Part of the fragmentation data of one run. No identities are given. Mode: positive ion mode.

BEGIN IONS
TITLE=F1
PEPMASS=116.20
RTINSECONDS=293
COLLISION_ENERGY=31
70.10 999
84.10 130
END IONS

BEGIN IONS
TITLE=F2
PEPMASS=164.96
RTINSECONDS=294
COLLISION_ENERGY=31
132.04 114
132.98 999
133.97 46
END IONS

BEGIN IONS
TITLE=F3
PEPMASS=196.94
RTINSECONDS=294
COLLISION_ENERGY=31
94.07 186
95.16 122
123.06 260
124.05 109
127.08 101
137.12 347
139.12 123
140.11 134
141.13 189
150.12 999
151.20 386
153.16 132
154.11 590
155.07 110
161.15 120
163.95 298
165.10 249
167.11 100
168.07 135
169.10 164
178.08 438
179.08 978
END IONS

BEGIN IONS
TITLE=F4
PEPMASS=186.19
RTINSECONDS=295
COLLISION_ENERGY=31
110.11 999
111.15 95
123.16 89
125.08 56
126.17 179
138.33 37
139.12 112
140.09 128
141.07 50
143.12 74
149.04 96
150.01 37
151.10 67
153.05 175
154.13 89
157.10 130
158.16 46
159.20 62
167.09 800
168.07 389
169.03 367
170.13 57
END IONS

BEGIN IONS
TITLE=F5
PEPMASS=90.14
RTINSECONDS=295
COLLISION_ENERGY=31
61.33 199
62.03 275
72.12 999
73.16 47
90.01 32
END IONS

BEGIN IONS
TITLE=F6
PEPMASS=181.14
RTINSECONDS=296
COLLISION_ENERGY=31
132.27 58
133.19 646
134.13 999
135.12 264
149.01 92
162.07 50
163.09 65
END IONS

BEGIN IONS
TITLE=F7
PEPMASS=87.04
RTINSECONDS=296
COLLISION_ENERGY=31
55.14 137
69.10 999
END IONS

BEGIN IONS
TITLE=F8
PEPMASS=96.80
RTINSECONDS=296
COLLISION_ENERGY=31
55.19 999
67.62 58
69.18 985
70.21 149
79.09 247
97.13 107
END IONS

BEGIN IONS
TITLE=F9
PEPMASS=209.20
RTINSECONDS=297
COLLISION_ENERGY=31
194.13 999
195.24 113
209.19 695
END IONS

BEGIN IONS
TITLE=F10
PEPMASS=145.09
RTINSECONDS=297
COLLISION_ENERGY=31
85.11 999
86.11 64
99.08 55
103.20 55
127.13 557
END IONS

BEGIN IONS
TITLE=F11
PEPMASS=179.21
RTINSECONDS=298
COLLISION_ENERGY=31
67.19 40
69.21 94
81.12 192
83.12 87
93.19 40
95.13 651
96.10 34
105.09 182
109.11 999
110.12 66
119.10 335
121.14 103
123.01 354
133.12 121
134.11 33
135.12 190
137.12 91
161.11 295
162.23 32
179.16 38
END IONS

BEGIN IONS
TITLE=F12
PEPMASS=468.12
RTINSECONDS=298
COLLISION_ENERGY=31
383.27 245
392.07 38
393.17 86
407.71 45
408.52 45
411.10 43
420.98 66
421.82 51
422.97 101
431.12 43
435.03 152
436.08 106
437.21 51
438.31 36
440.29 54
445.39 50
449.27 232
450.46 353
451.14 999
452.43 43
458.72 173
459.43 61
END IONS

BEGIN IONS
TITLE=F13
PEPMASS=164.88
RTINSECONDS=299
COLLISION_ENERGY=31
132.04 89
132.99 999
END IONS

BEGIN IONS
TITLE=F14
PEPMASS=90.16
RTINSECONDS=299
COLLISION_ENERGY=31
61.12 131
62.05 309
72.08 999
END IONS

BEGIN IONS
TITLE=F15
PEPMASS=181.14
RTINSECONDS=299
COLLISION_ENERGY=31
132.12 37
133.15 601
134.15 999
135.11 232
149.10 76
162.04 43
163.10 75
END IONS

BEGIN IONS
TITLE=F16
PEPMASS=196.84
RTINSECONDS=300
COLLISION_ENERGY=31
95.11 57
109.18 36
123.25 72
135.15 36
137.13 167
138.25 45
141.09 51
150.08 52
151.17 366
152.05 47
152.99 67
154.15 257
155.17 60
161.24 81
163.97 263
165.03 114
167.17 55
168.12 67
169.13 72
178.09 202
179.12 999
180.15 42
END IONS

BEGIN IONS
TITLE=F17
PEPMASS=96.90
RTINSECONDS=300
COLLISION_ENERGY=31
55.07 666
65.61 39
67.39 59
69.01 999
79.09 218
END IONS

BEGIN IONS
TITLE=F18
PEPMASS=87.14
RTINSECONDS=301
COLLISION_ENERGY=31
55.08 704
57.18 81
69.12 999
END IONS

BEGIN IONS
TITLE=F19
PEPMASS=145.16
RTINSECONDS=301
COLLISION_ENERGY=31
85.11 999
86.11 60
99.17 54
103.26 44
127.06 586
END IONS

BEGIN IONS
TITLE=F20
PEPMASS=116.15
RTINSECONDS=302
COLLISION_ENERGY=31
70.09 999
84.09 78
END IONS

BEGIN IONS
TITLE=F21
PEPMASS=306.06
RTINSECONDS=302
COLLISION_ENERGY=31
145.15 81
216.82 100
245.19 121
247.17 57
249.20 64
259.13 179
261.12 102
263.03 62
264.24 48
269.18 59
270.53 52
271.24 465
273.03 318
274.01 87
275.17 183
277.02 112
278.97 71
287.18 447
288.39 405
289.02 999
290.74 56
306.24 52
END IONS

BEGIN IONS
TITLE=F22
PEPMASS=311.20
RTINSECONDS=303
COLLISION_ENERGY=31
167.16 999
177.23 89
185.14 129
219.16 59
237.23 61
251.06 86
261.07 59
265.05 215
266.15 114
267.22 106
275.24 127
278.17 207
279.08 454
280.17 146
281.06 63
282.12 67
283.14 59
292.34 337
293.16 732
294.19 186
296.43 61
311.38 111
END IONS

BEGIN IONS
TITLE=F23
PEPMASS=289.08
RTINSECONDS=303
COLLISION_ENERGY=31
144.46 411
145.14 843
177.23 117
216.34 224
217.13 189
226.09 113
229.07 122
242.10 209
243.08 500
244.25 142
245.16 200
246.23 182
247.23 108
256.09 168
257.00 790
260.19 114
261.16 224
269.42 122
270.23 851
271.12 999
272.17 133
274.98 156
END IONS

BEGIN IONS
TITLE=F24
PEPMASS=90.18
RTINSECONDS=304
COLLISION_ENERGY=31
58.19 50
60.59 128
61.97 668
72.13 999
73.12 99
90.16 32
END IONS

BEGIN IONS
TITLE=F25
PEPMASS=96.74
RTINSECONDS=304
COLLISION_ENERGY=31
55.07 999
57.42 74
69.20 261
END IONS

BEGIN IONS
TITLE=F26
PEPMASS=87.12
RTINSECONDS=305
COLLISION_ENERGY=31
55.10 999
57.16 118
69.08 686
END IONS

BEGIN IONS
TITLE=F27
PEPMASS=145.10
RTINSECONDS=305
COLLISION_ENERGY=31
85.12 999
86.09 66
99.16 45
103.14 47
127.02 575
END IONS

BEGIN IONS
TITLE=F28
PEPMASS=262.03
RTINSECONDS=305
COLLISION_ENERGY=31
187.21 150
189.12 141
191.26 240
201.10 359
203.27 140
205.30 289
215.09 416
216.08 200
217.06 390
219.16 392
228.49 138
229.18 640
230.09 547
231.11 286
233.24 581
234.14 203
235.14 145
243.07 999
244.15 560
245.11 353
248.03 172
262.29 474
END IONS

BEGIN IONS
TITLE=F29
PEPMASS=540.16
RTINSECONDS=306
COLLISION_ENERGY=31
364.18 88
387.56 101
393.32 144
427.02 95
455.67 104
466.33 104
479.17 203
481.22 161
493.14 314
495.18 141
496.35 144
497.45 151
503.88 116
505.18 145
507.19 391
508.53 235
509.44 235
521.27 765
522.35 516
523.16 999
524.87 230
530.34 226
END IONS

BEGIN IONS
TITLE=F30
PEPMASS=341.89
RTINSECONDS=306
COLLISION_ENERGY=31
239.09 87
281.17 36
283.11 37
295.05 153
296.20 49
297.23 39
309.03 143
310.24 88
323.16 147
324.91 999
END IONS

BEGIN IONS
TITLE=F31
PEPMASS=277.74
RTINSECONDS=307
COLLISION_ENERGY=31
121.15 63
161.12 60
201.14 644
202.19 51
217.19 130
219.07 521
220.13 56
221.18 65
231.10 129
233.01 52
234.13 51
235.16 554
236.20 45
241.18 548
242.27 55
245.16 153
246.07 56
249.09 102
250.20 49
259.17 999
260.21 208
261.30 47
END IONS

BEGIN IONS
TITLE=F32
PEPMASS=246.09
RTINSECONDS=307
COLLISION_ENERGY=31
84.23 37
156.20 120
163.24 40
191.22 37
199.09 130
200.06 41
201.09 76
203.02 73
212.99 75
214.04 45
215.07 79
217.24 57
219.18 65
227.15 156
228.15 352
229.15 999
231.17 32
237.65 86
END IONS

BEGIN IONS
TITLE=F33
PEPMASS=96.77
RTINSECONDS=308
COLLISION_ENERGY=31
55.19 624
69.16 999
79.31 284
97.12 32
END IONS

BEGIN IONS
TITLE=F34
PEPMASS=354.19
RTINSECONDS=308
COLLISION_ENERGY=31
103.08 891
174.26 154
174.95 999
335.84 56
336.79 243
END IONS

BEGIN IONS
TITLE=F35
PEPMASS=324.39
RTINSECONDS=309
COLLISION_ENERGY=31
100.12 374
113.12 120
207.27 49
220.22 56
221.24 110
225.19 46
239.31 51
243.24 52
244.25 81
245.27 52
250.33 50
258.25 53
259.25 51
261.25 76
262.25 95
280.27 88
286.32 75
287.27 235
288.34 256
305.53 464
306.32 999
307.30 137
END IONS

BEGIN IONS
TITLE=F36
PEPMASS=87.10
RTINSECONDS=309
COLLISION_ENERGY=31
55.09 999
57.20 123
69.15 663
END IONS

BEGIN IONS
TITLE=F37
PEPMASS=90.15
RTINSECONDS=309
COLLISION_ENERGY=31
61.48 182
62.17 242
72.13 999
73.03 41
END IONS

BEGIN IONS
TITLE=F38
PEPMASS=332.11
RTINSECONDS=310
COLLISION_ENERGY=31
297.09 999
313.16 31
315.08 34
END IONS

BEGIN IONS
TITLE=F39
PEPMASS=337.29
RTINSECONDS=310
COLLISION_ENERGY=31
127.18 91
196.95 193
245.25 97
263.22 419
264.16 119
265.33 57
267.14 68
277.24 190
278.57 64
290.38 79
291.29 216
293.17 144
304.91 630
306.04 60
307.14 60
308.23 100
309.23 79
318.53 385
319.23 999
320.07 167
322.93 101
337.55 65
END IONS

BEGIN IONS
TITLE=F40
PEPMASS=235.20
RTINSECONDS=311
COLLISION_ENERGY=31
179.09 999
180.17 92
END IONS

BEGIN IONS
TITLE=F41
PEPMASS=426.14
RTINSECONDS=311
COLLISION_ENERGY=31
355.27 211
373.14 999
381.05 32
390.97 133
END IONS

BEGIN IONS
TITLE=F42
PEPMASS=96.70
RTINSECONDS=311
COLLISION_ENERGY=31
55.22 999
60.09 31
66.83 96
69.13 418
79.13 216
END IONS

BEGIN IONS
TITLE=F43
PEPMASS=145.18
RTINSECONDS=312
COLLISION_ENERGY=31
85.11 999
86.07 57
99.09 42
103.15 44
127.07 510
END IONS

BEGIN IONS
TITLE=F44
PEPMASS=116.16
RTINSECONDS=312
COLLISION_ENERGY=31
70.10 999
84.20 53
END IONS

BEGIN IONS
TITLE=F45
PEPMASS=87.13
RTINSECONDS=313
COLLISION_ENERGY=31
55.12 999
57.12 97
59.17 36
69.12 851
END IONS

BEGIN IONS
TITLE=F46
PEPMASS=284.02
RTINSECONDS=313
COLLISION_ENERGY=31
149.08 78
177.05 67
191.20 55
209.15 68
223.05 105
224.21 93
225.10 53
227.15 63
237.11 128
238.17 57
239.08 125
247.22 169
249.21 289
251.14 454
252.15 146
253.17 84
255.07 121
257.04 77
265.18 999
266.11 401
267.10 365
284.29 58
END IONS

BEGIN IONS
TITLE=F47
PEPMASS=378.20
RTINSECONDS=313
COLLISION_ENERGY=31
144.54 62
145.15 198
215.98 40
216.80 130
288.91 337
360.89 999
END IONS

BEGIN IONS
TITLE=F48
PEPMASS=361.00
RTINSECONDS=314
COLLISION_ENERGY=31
213.22 208
238.07 201
268.95 299
287.28 395
301.27 156
303.18 239
310.17 178
315.06 419
315.72 157
316.64 501
317.25 183
318.42 159
329.34 225
332.23 267
333.33 283
341.31 285
342.14 247
343.23 404
344.05 295
346.32 179
359.48 240
361.24 999
END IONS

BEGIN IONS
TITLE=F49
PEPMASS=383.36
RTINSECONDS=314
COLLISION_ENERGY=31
133.20 65
211.16 87
245.24 43
274.25 237
290.57 77
291.69 183
293.04 282
299.36 53
302.26 56
311.36 397
312.49 93
315.12 39
340.04 48
346.28 83
350.27 65
350.88 61
351.82 61
352.88 43
359.75 96
364.94 999
365.76 81
383.35 762
END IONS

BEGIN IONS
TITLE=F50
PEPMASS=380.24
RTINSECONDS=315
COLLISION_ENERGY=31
144.94 141
146.02 87
216.89 80
217.76 67
289.08 114
289.94 253
361.43 263
362.04 999
363.07 58
END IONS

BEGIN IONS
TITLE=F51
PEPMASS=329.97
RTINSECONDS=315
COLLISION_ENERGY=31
244.10 172
252.94 253
255.09 139
272.91 334
283.19 349
284.00 139
284.95 186
286.34 229
287.09 553
297.00 999
298.03 240
299.24 370
300.52 146
301.44 157
303.20 222
305.17 233
311.20 749
312.27 369
313.32 158
315.26 167
316.13 131
330.18 276
END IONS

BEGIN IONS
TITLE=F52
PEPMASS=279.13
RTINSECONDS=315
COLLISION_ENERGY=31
149.05 236
204.86 999
END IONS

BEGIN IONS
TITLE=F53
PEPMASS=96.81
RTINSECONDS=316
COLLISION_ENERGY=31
55.09 999
67.15 243
68.25 189
69.17 600
79.21 576
END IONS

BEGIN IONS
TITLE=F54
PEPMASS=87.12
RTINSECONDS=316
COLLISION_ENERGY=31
55.08 999
57.12 82
69.17 679
END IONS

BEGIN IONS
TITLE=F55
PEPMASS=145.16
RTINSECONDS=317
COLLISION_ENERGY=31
85.13 999
86.19 64
99.06 38
103.20 51
127.08 504
END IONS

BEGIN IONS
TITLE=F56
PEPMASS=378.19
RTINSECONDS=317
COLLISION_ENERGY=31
145.00 278
216.65 140
288.90 336
360.88 999
END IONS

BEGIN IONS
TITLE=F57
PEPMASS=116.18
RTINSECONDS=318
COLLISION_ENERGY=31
70.09 999
84.08 55
END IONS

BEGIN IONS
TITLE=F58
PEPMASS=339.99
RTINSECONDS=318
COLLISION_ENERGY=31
145.17 38
189.14 98
213.27 263
231.25 999
247.24 95
249.22 66
265.21 39
279.01 76
283.27 40
293.18 79
295.11 44
304.59 52
305.30 189
307.22 235
308.10 57
309.22 53
311.04 110
321.20 255
322.45 217
323.20 672
324.86 38
340.27 52
END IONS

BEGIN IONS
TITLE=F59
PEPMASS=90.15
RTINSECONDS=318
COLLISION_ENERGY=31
58.28 60
60.79 69
61.95 410
72.06 999
73.03 64
END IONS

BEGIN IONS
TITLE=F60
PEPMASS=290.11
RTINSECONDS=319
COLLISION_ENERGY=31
257.03 77
271.12 113
272.94 999
END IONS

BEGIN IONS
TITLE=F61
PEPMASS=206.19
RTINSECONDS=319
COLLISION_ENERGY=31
191.16 999
END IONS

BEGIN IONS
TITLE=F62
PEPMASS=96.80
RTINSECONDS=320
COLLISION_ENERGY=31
55.20 999
69.10 947
79.10 202
END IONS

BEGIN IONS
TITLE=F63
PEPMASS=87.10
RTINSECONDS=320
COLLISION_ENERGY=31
55.09 999
57.19 100
69.10 794
END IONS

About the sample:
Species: Rattus norvegicus
Instrument: Thermo Q Exactive Orbitrap
Method: positive mode, reversed phase C18-PFP
Material: brain tissue
Sample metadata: chromatography: Reversed phase; ACE Excel 2 C18-PFP (100 x 2.1mm, 2um)
Dataset: Cocaine administration and withdrawal
Accession: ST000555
